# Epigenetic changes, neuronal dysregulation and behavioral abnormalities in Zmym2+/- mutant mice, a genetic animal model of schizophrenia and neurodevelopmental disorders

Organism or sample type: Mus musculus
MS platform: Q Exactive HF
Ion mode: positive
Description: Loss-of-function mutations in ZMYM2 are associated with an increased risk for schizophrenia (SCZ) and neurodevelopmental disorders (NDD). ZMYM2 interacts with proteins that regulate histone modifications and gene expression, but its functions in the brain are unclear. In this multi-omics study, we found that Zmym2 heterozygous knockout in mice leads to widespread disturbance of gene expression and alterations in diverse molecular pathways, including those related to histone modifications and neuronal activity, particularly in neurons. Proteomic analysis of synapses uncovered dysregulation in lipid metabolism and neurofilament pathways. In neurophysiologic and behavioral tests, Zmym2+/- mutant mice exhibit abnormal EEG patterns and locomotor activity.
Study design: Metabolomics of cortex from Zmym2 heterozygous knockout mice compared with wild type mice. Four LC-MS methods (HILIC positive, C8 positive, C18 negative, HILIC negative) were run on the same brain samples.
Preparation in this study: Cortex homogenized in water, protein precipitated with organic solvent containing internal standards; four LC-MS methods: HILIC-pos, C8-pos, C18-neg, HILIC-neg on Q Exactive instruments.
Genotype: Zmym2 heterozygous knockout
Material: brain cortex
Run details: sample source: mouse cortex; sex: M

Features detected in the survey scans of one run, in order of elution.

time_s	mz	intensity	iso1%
403	426.358	6.6e5	30
403	136.048	3.0e5	-
403	84.509	1.6e6	-
403	87.398	9.6e5	-
403	772.621	2.7e5	-
403	774.600	2.1e6	45
403	87.623	1.6e6	-
403	87.623	9.1e5	-
404	100.076	1.1e6	-
404	126.022	9.1e5	-
404	146.093	7.0e5	-
404	764.595	4.4e5	-
404	776.607	2.7e5	-
405	719.578	4.0e5	-
406	190.147	2.1e6	-
406	190.147	1.6e6	-
406	190.395	1.0e6	-
406	84.731	8.6e5	-
406	761.546	7.6e5	25
406	190.398	7.5e5	-
406	761.625	7.4e5	-
406	84.284	2.9e5	-
406	190.144	2.1e6	-
407	81.617	9.8e5	-
407	84.620	2.9e6	-
407	84.732	1.1e6	-
407	760.648	3.5e5	-
407	84.843	3.1e5	-
407	746.570	1.9e6	41
407	748.585	1.2e6	-
407	81.505	3.1e5	-
408	81.393	6.5e5	-
408	81.394	4.9e5	-
408	81.729	2.1e6	-
408	100.076	1.0e6	-
408	749.588	4.5e5	-
408	735.522	2.5e5	-
409	400.342	7.9e5	35
409	738.581	7.3e5	-
409	81.729	3.1e6	-
